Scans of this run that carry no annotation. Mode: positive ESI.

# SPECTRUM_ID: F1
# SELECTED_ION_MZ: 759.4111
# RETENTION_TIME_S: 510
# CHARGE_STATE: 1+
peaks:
189.0320=3,
241.0632=7,
245.0939=16,
301.1568=3,
371.1989=4,
401.2093=100,
701.3591=11

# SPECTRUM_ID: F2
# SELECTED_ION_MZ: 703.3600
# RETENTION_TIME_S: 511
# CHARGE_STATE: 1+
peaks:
101.0597=2,
189.0315=21,
190.0349=7,
241.0631=26,
242.0665=15,
243.0680=3,
245.0943=45,
246.0976=25,
247.0994=4,
301.1574=3,
302.1610=2,
401.2098=70,
402.2129=100,
403.2152=31

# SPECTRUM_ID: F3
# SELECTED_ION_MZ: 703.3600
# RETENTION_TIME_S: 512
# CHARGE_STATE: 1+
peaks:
189.0314=2,
241.1239=3,
245.0934=3,
372.2018=3,
401.2744=69,
402.1873=100,
403.1428=23,
646.3185=7,
647.3297=3

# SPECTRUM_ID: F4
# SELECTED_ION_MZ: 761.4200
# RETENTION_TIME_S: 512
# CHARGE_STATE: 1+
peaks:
164.1227=7,
241.0611=17,
245.0949=18,
246.0978=12,
250.2291=6,
307.7962=6,
401.2102=79,
402.2131=100,
403.2143=24,
419.9543=7,
458.8460=6,
462.1581=6,
603.3485=6,
633.5259=7,
693.3625=7,
694.3306=9,
702.3607=16,
703.3552=7

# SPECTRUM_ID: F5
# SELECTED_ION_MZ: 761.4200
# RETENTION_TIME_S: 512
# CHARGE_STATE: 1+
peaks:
701.5858=15,
702.4455=100,
703.4048=42

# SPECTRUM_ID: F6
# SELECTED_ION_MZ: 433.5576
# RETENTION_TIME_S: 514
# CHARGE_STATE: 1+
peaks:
114.0663=4,
133.0832=100

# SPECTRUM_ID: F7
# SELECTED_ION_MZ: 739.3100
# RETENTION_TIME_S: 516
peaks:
219.2413=21,
303.1461=11,
519.1790=7,
521.3531=100,
533.2165=9,
679.4592=7,
697.4329=10,
721.2906=24,
722.3876=16

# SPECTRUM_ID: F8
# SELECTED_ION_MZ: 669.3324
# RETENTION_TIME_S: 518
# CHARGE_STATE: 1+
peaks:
181.0265=19,
189.0316=3,
227.0476=3,
245.0945=7,
283.1101=12,
313.1209=32,
339.1727=3,
353.1888=3,
369.1837=100,
370.1866=3,
383.1994=4,
501.1452=4,
557.2076=55,
558.2093=3,
613.2707=91,
614.2767=5,
669.3339=41

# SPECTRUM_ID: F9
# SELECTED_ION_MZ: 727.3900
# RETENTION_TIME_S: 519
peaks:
115.9574=6,
117.8593=7,
155.1122=6,
239.0306=14,
299.9363=6,
356.1639=7,
369.1850=17,
371.1252=13,
427.1884=87,
428.1906=13,
479.5450=6,
501.1181=7,
557.2063=22,
613.2698=60,
615.2114=14,
669.3331=100,
670.3411=17,
671.2749=16

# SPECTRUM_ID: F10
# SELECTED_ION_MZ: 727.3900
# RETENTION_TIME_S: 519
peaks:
265.1678=2,
295.2405=2,
351.1277=2,
427.3124=15,
615.2758=4,
651.4464=3,
667.2239=10,
668.2284=4,
669.3925=100,
670.7228=8,
671.3589=36,
672.2372=2,
683.3729=4,
692.5408=2,
708.6935=4,
709.4481=7,
710.4629=3

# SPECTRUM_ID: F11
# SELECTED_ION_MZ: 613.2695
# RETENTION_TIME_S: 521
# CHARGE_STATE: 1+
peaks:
181.0267=7,
189.0318=5,
227.0476=5,
239.0474=2,
245.0946=8,
257.0583=2,
283.1102=13,
297.1262=3,
313.1210=100,
327.1367=3,
369.1839=27,
501.1458=9,
557.2078=83,
613.2710=37

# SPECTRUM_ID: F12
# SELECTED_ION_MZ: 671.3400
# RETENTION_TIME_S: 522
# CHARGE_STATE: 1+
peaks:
181.0265=24,
182.0297=5,
245.0943=8,
283.1099=10,
284.1133=8,
313.1207=25,
314.1240=22,
315.1263=5,
369.1836=65,
370.1867=86,
371.1894=26,
557.2079=14,
558.2112=54,
559.2136=25,
613.2700=12,
614.2739=100,
615.2764=57,
671.3392=33

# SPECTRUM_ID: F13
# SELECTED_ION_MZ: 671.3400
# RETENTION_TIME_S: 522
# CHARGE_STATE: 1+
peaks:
369.2105=4,
370.2072=5,
558.2379=5,
613.7249=24,
614.4186=100,
615.2427=25,
671.3398=4

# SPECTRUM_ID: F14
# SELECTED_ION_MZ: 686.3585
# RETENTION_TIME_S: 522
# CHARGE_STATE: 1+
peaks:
348.2630=4,
383.2898=3,
387.0594=3,
429.3224=3,
459.2883=4,
477.4675=4,
565.3734=3,
575.2783=4,
608.8066=4,
609.6335=3,
612.4860=4,
626.4819=5,
630.3351=14,
648.2072=5,
651.5585=6,
654.4698=3,
668.3231=20,
669.4040=100

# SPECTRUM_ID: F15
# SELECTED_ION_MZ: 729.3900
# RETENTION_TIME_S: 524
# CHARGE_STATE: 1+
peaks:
267.0951=3,
351.2463=3,
511.2880=3,
567.1083=3,
613.4003=12,
614.4328=12,
644.3675=6,
655.3950=5,
669.4050=100,
670.4631=96,
671.4175=66,
673.3018=6,
683.9814=6,
685.2323=6,
691.6743=4,
693.0030=4,
693.6058=6,
711.5595=7

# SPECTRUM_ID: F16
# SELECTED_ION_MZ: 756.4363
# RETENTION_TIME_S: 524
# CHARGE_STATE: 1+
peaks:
613.2676=12,
669.3475=100,
670.2757=2,
696.4730=2,
707.4285=4,
710.4476=2,
713.6076=2,
718.8503=3,
738.2609=4,
739.3950=2,
747.5212=3

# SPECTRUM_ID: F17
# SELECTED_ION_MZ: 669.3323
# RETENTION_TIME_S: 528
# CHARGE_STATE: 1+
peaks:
181.0265=18,
189.0316=3,
227.0476=3,
245.0943=9,
283.1100=13,
313.1209=33,
339.1727=3,
353.1877=3,
369.1837=100,
383.1997=3,
501.1459=5,
557.2073=57,
613.2706=91,
669.3337=40

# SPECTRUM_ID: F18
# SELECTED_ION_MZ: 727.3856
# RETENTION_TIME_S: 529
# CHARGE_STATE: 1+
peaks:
177.0370=16,
379.1952=9,
393.4443=26,
411.1905=18,
429.2914=6,
442.0578=7,
470.2552=5,
539.3253=10,
587.6894=44,
651.6216=9,
654.7689=11,
667.5717=40,
668.4536=12,
669.4749=100,
689.1942=14,
691.3875=9,
700.8775=8,
710.4653=10

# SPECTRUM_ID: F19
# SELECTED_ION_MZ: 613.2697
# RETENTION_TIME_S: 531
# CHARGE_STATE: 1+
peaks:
181.0264=7,
189.0315=5,
227.0475=5,
239.0474=2,
245.0945=8,
257.0581=2,
283.1100=12,
297.1262=3,
313.1208=100,
327.1368=3,
369.1837=30,
501.1455=8,
557.2073=83,
613.2706=38

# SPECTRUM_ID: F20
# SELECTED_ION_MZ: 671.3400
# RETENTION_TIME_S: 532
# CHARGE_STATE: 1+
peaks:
181.0264=27,
182.0300=6,
245.0940=6,
283.1104=11,
284.1131=8,
313.1205=22,
314.1239=23,
315.1259=9,
369.1834=57,
370.1865=84,
371.1893=48,
557.2091=9,
558.2106=47,
559.2132=48,
613.2694=7,
614.2734=70,
615.2759=100,
671.3386=55

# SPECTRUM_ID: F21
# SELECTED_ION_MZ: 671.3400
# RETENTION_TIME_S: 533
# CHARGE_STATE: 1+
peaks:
369.2209=4,
370.2647=5,
371.1980=3,
558.2533=4,
559.2807=5,
613.3539=6,
614.4335=57,
615.3361=100,
615.9572=2

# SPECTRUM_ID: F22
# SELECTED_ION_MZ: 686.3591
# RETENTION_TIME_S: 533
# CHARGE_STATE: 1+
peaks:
299.1623=3,
431.1244=2,
459.2566=3,
496.3989=2,
595.8828=2,
601.2356=2,
609.5203=5,
628.4946=2,
651.4020=2,
668.3763=13,
669.4769=100,
670.2781=2

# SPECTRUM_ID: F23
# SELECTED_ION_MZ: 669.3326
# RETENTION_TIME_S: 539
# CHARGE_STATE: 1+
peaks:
181.0265=18,
189.0316=3,
195.0423=4,
227.0473=3,
245.0944=9,
283.1099=11,
313.1206=28,
339.1726=3,
353.1881=3,
369.1837=100,
383.1991=4,
385.2146=4,
501.1451=4,
557.2070=52,
613.2701=93,
669.3326=40

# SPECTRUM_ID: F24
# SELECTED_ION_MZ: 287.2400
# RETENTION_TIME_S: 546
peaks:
135.0941=100,
149.0615=4,
163.0633=2,
177.1884=2,
203.1659=2,
217.2193=2,
227.1305=4,
229.2824=4,
231.2025=4,
243.2624=3,
245.1717=3,
259.2238=4,
269.2316=37

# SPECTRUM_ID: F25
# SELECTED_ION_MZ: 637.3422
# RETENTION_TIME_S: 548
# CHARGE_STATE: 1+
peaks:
165.0316=14,
229.0998=3,
239.0842=2,
241.0633=7,
297.1260=12,
337.0254=2,
353.1888=100,
393.0880=5,
525.1589=7,
525.2254=24,
581.2201=13,
581.2869=89,
637.3448=99

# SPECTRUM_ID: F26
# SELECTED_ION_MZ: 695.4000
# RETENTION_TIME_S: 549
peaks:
353.1888=5,
581.2800=16,
637.3430=100,
695.3953=51

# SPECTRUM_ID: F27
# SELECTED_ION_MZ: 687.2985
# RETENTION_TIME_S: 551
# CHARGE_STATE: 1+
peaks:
198.9928=21,
239.0476=3,
331.0870=26,
387.1501=69,
519.1116=16,
575.1744=83,
631.2371=100,
687.3002=22

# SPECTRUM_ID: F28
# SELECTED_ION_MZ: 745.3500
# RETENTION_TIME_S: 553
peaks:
309.1943=11,
555.2656=9,
613.4847=9,
615.4077=13,
657.4584=10,
660.2918=27,
685.3929=33,
686.5131=28,
687.4651=24,
689.4230=22,
691.5949=13,
701.4482=48,
702.5568=90,
706.9039=10,
713.5792=12,
726.7921=16,
727.5474=86,
728.5626=100

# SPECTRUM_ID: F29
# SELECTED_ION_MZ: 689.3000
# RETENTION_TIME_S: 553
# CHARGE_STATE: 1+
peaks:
147.1172=3,
198.9928=10,
200.9896=24,
239.0475=4,
331.0870=8,
332.0905=7,
333.0842=31,
387.1501=13,
388.1535=17,
389.1473=72,
520.1152=4,
521.1094=18,
575.1754=6,
576.1778=20,
577.1721=92,
632.2405=23,
633.2353=100,
689.2988=19

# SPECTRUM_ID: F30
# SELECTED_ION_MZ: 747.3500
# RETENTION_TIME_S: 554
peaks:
385.2396=8,
547.4230=12,
597.3066=10,
617.5750=10,
632.3265=8,
652.6563=8,
670.6086=8,
685.3961=9,
687.3370=67,
688.2694=37,
689.4441=17,
702.9619=19,
703.6399=29,
704.6933=8,
728.6104=16,
729.5914=100,
730.5239=91,
739.0814=10

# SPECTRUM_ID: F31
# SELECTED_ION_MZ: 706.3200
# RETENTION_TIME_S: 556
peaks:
403.8541=3,
576.3469=8,
577.2889=8,
621.2652=3,
632.3517=3,
633.3264=5,
645.7936=3,
646.5963=6,
647.8403=3,
649.2188=4,
650.3359=5,
663.4859=3,
670.1373=3,
672.4478=3,
687.3422=4,
688.2321=6,
689.3490=100,
689.9861=3

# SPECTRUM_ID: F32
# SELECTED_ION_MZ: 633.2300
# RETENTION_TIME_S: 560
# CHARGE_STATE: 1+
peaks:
189.0311=2,
200.9895=11,
239.0472=5,
245.0946=2,
277.0211=3,
331.0859=6,
332.0900=8,
333.0838=81,
388.1519=2,
389.1467=21,
521.1086=24,
576.1750=6,
577.1712=100,
633.2347=27

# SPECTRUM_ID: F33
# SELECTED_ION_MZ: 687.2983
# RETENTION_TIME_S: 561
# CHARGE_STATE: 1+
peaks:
198.9926=22,
239.0473=3,
331.0866=27,
387.1497=70,
519.1111=16,
575.1738=84,
631.2365=100,
687.2994=23

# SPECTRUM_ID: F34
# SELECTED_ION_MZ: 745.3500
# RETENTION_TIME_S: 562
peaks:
267.3325=6,
283.2343=7,
555.2380=5,
571.5646=5,
613.4595=11,
615.4365=15,
653.2396=6,
659.2795=10,
671.4386=5,
684.6154=8,
685.4255=39,
686.5240=17,
687.4897=15,
706.4022=7,
710.5726=9,
726.3986=7,
727.6533=100,
728.6182=56

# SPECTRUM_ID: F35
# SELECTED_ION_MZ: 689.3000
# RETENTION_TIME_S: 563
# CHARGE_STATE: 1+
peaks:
147.1174=3,
198.9927=10,
200.9895=25,
331.0867=6,
332.0903=6,
333.0840=30,
387.1497=10,
388.1532=17,
389.1467=71,
520.1154=4,
521.1094=20,
575.1735=4,
576.1772=20,
577.1713=89,
631.2327=3,
632.2399=19,
633.2349=100,
689.2974=19

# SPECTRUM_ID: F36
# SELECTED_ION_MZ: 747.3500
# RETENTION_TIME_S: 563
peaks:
177.1065=8,
356.0649=7,
541.4167=8,
547.4754=13,
589.5209=9,
615.6727=10,
662.6987=8,
670.4975=11,
673.5906=11,
686.5375=12,
687.6690=34,
688.7653=19,
703.2043=13,
704.3528=15,
728.5662=18,
729.5488=100,
730.6242=34,
739.3692=65

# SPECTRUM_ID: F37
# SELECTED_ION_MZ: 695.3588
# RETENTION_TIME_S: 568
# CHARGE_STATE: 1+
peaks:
184.0736=100,
185.0771=16,
309.2796=3,
393.0844=3,
457.1932=10,
525.1832=3,
581.2462=2,
621.3759=3,
637.3055=86,
677.4177=2

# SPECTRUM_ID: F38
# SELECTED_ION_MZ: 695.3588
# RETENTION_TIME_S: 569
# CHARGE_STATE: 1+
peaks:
184.0799=100,
185.0966=8,
365.1341=9,
457.2999=6,
565.4036=8,
597.4042=7,
607.4913=6,
610.5525=6,
619.4085=6,
621.4497=13,
635.4921=17,
637.3932=16,
639.4573=7,
651.3545=6,
657.1229=17,
663.5183=6,
677.4032=36,
686.5255=6

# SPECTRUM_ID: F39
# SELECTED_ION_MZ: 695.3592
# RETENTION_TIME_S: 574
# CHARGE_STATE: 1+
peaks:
184.0815=100,
185.0731=15,
365.1863=11,
507.4206=9,
565.3051=12,
597.1401=9,
607.2972=11,
610.2463=19,
611.0326=9,
621.2306=39,
635.2500=39,
637.2388=31,
639.4525=15,
651.4725=12,
657.0680=14,
659.4781=20,
676.6431=13,
677.4575=59

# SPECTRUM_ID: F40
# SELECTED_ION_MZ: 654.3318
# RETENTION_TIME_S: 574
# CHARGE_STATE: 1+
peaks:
99.0262=4,
329.0971=8,
330.1011=8,
353.0031=3,
409.0643=9,
410.0673=8,
486.0992=3,
541.1578=17,
542.1616=46,
597.2194=14,
598.2238=100,
637.3060=12

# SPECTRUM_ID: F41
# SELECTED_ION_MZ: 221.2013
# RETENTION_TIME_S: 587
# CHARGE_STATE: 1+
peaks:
109.0590=3,
113.1211=5,
121.1374=8,
133.0016=4,
147.1885=5,
151.0608=3,
159.1153=6,
161.0318=22,
163.1338=20,
164.0685=3,
165.1313=8,
175.1058=19,
177.1953=6,
179.2027=12,
193.1868=13,
203.1878=100,
204.1576=5

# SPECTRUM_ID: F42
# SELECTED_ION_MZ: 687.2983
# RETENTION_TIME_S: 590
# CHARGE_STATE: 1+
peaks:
198.9926=20,
239.0472=2,
331.0867=23,
387.1497=67,
519.1111=15,
575.1740=77,
631.2366=100,
687.2997=23

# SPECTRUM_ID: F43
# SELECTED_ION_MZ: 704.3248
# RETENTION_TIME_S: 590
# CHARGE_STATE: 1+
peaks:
96.8568=3,
150.1682=3,
193.8027=3,
198.9926=11,
331.0857=10,
336.4111=4,
387.1491=49,
519.1102=9,
573.8907=3,
575.1745=46,
625.7472=3,
631.2360=100,
687.2996=49,
691.3353=3

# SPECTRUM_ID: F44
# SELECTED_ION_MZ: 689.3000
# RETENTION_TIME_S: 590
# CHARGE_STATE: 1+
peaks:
198.9926=8,
200.9894=16,
239.0472=3,
331.0867=5,
332.0900=5,
333.0840=20,
387.1497=12,
388.1531=16,
389.1469=59,
520.1142=4,
521.1088=13,
575.1750=6,
576.1774=22,
577.1715=75,
631.2333=3,
632.2400=28,
633.2347=100,
689.2983=23

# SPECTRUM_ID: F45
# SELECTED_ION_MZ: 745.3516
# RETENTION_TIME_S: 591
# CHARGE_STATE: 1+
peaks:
687.3307=100,
688.3364=57,
689.0396=3,
728.6085=2

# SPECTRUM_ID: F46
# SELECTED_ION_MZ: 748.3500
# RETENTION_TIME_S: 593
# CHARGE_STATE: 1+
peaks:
138.8393=5,
300.7463=5,
333.0857=8,
346.1037=7,
368.8071=6,
387.1486=7,
389.1471=30,
476.4749=6,
577.1698=25,
603.1401=5,
631.2192=10,
632.2413=26,
633.2357=100,
634.2398=40,
688.3011=12,
689.2986=61,
690.3024=27,
723.5371=5

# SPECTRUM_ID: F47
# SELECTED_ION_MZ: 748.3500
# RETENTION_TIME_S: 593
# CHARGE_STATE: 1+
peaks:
687.3765=2,
688.2935=27,
689.2964=100,
690.3298=23,
739.1904=5

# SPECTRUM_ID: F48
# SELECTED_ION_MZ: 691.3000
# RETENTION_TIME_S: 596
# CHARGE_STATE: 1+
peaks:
200.9895=28,
201.9930=7,
333.0838=19,
334.0874=19,
335.0898=6,
389.1468=44,
390.1501=61,
391.1526=22,
521.1086=6,
522.1119=13,
523.1134=8,
577.1709=23,
578.1744=85,
579.1771=48,
633.2332=13,
634.2376=100,
635.2396=78,
691.3050=27

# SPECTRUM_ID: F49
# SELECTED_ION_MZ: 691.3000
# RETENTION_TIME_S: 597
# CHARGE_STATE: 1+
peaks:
390.2017=2,
578.1976=4,
579.2004=2,
633.4295=15,
634.3389=100,
635.1959=54,
691.2933=4

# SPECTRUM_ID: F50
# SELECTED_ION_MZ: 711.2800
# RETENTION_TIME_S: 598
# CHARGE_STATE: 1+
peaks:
709.8546=1,
709.9097=1,
709.9679=1,
710.0253=1,
710.0802=1,
710.2841=92,
710.5402=1,
710.5983=1,
710.9097=1,
710.9715=1,
711.0241=1,
711.2795=100,
711.4873=1,
711.5413=1,
711.6025=1,
711.6541=1

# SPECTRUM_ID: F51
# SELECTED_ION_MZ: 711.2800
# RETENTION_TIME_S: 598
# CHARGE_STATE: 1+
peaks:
710.4011=94,
711.3218=100

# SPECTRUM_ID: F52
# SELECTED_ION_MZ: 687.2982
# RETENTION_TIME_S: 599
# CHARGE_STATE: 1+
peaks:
198.9926=19,
239.0473=2,
331.0866=23,
387.1497=65,
519.1109=14,
575.1738=78,
631.2366=100,
687.2997=25

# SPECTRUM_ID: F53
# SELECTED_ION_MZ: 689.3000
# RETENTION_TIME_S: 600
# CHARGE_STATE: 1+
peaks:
198.9926=8,
200.9894=18,
239.0470=3,
331.0865=5,
332.0898=4,
333.0839=20,
387.1496=10,
388.1531=16,
389.1467=57,
520.1149=4,
521.1088=14,
575.1735=6,
576.1775=20,
577.1714=76,
631.2352=3,
632.2398=26,
633.2347=100,
689.2985=23

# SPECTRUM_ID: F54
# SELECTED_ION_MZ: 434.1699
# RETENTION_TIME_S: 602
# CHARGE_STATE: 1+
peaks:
237.0620=25,
385.0853=100,
385.7253=3,
416.3528=9,
417.1224=34

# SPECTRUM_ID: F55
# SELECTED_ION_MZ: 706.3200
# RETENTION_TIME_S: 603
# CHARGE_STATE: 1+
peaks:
646.7703=2,
648.2851=3,
688.3024=6,
689.3568=100

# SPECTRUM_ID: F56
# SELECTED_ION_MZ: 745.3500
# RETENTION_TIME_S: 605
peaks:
503.2527=3,
557.4235=3,
615.3951=3,
657.3973=4,
660.2601=4,
661.1738=3,
671.4438=3,
685.1830=14,
686.3008=6,
687.3364=100,
700.9656=4,
701.8531=4,
707.2092=4,
708.8483=5,
709.5568=4,
726.8756=11,
727.5965=49,
728.6495=19

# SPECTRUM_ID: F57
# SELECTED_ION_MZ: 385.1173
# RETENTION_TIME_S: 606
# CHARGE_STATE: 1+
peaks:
104.0708=2,
146.0928=23,
149.0452=10,
163.0609=100,
181.0715=16,
237.0803=5,
281.0518=25,
297.0464=4,
299.0623=14,
328.2057=3,
329.2069=3,
385.1210=3

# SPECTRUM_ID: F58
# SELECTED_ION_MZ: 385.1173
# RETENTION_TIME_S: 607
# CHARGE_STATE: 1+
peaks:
163.0494=100,
180.9919=7,
197.0830=2,
237.0755=2,
255.2186=5,
281.0489=5,
297.0945=2,
324.3602=3,
325.1390=7,
326.2266=2,
328.2134=5,
329.2290=8,
367.2380=9

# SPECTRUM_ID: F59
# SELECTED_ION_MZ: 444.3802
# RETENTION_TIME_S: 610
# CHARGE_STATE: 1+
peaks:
257.0775=9,
324.2809=8,
325.2855=26,
331.1299=7,
341.1257=61,
357.1736=9,
358.9986=14,
360.0031=8,
367.3181=9,
384.2379=18,
385.2023=9,
386.1743=16,
387.1082=14,
400.8229=7,
409.2910=14,
426.4535=38,
427.3102=100,
436.2877=7

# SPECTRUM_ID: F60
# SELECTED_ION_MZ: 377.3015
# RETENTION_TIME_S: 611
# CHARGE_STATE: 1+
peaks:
85.0798=100,
86.0903=20,
87.1000=14,
92.0404=53,
99.1125=6,
132.0712=89,
135.1405=20,
195.2077=14,
261.2354=7,
289.2419=12,
317.1440=14,
319.3529=6,
321.2368=7,
331.2909=6,
333.2812=7,
341.3185=9,
359.2975=72,
360.2223=33

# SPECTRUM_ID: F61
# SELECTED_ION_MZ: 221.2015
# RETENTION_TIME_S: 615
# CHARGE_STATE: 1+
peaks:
81.0939=8,
113.1346=5,
123.1013=5,
133.1428=11,
147.0774=4,
149.1407=9,
151.1536=12,
161.1201=16,
162.1383=7,
163.1744=18,
173.0329=4,
175.1669=17,
177.1953=12,
178.1368=5,
179.1222=21,
193.2347=21,
203.2407=100,
204.1369=12

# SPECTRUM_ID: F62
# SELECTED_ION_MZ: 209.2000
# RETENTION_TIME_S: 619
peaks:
111.1467=3,
113.1370=7,
121.1528=5,
135.1550=3,
137.1200=4,
149.1388=32,
151.1109=11,
153.1121=7,
166.1384=4,
167.1751=25,
168.1724=2,
173.1881=3,
177.1378=2,
191.1089=100,
192.2325=8

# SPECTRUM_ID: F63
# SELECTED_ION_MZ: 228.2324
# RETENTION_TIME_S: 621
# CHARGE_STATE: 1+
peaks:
86.1066=5,
168.2188=5,
169.1890=16,
170.2110=28,
175.1835=54,
182.2065=10,
193.2285=80,
210.1850=33,
211.1981=100

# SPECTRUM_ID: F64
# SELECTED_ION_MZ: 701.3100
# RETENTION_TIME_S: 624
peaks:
198.9928=6,
331.0868=7,
387.1500=41,
505.0956=4,
533.1269=4,
561.1585=30,
589.1898=33,
617.2206=34,
645.2521=100,
646.2593=2,
673.2836=10,
701.3151=57

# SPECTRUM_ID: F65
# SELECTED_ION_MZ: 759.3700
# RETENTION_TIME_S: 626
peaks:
120.9661=14,
219.1749=12,
374.2076=28,
375.2107=17,
385.2758=8,
386.2791=6,
387.1499=12,
407.2567=11,
408.2600=23,
505.2333=22,
506.2383=35,
579.2042=6,
589.1864=8,
617.2203=7,
635.2658=8,
645.2523=56,
699.9206=15,
701.3135=100

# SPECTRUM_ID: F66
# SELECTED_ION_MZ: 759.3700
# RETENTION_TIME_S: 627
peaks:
374.2745=11,
375.2831=2,
505.2369=33,
506.2453=12,
665.5670=2,
674.3605=3,
683.6082=4,
699.6064=8,
701.3691=100,
702.3213=4,
703.3759=4,
740.8217=5,
741.6801=5,
742.5510=3

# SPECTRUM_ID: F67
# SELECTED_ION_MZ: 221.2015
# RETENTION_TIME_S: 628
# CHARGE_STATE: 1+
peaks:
105.1245=5,
123.1471=13,
125.0681=8,
133.0283=3,
149.0631=7,
151.1766=8,
159.0577=3,
161.0982=16,
162.1570=7,
165.2080=7,
177.1584=16,
179.1830=12,
181.0265=2,
193.2236=18,
203.1780=100,
204.2248=9

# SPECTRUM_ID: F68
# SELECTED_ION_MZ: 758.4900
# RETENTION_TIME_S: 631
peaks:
120.9663=41,
184.0743=11,
236.9377=5,
249.8447=5,
254.2469=10,
283.1841=5,
357.1490=5,
371.8037=6,
374.2077=73,
385.2748=37,
407.2567=60,
442.8275=5,
450.8665=5,
505.2331=100,
602.7863=5,
689.1929=5,
699.9143=28,
741.6362=6

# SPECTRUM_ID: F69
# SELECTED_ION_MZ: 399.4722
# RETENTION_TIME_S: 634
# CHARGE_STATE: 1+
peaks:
100.0983=4,
104.0702=10,
111.0444=4,
115.0726=28,
128.0821=5,
143.0100=5,
146.0928=100,
147.0964=24,
160.1082=5,
183.0632=7,
195.0994=6,
199.0732=24,
207.1000=4,
209.0788=6,
213.0552=28,
267.1215=14,
296.2943=4,
299.1613=4

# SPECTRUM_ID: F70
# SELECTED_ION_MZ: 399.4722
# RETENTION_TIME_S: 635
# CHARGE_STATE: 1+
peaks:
115.1304=5,
199.0933=17,
255.2024=11,
267.2816=7,
269.1516=4,
273.2907=3,
287.1739=3,
295.2501=4,
299.1663=100,
311.3240=10,
325.2040=4,
339.2729=11,
341.1825=5,
343.1908=7,
353.3639=10,
367.3666=4,
381.3011=29,
382.2084=7

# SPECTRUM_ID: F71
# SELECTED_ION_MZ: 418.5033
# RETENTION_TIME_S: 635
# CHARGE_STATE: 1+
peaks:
98.9754=2,
357.4400=13,
358.3559=2,
375.4521=3,
376.4563=100,
377.4597=29

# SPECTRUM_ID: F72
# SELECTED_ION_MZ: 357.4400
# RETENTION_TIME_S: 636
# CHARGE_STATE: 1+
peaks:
356.3498=1,
356.4338=12,
357.1476=6,
357.3628=1,
357.4395=100

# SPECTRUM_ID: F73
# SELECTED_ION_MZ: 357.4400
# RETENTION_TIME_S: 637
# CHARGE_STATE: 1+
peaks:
269.1251=37,
339.1833=100

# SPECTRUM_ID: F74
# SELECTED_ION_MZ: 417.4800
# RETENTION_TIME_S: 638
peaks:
117.0769=6,
174.1499=2,
283.2635=2,
356.4317=3,
357.4399=97,
358.3357=2,
358.3562=2,
375.4504=29,
376.4562=100,
377.4579=3,
417.4813=24

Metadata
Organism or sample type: Homo sapiens
Acquired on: LTQ Velos ETD
Clinical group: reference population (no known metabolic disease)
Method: lipidomics LC-MS/MS positive mode
Material: cerebrospinal fluid
Project: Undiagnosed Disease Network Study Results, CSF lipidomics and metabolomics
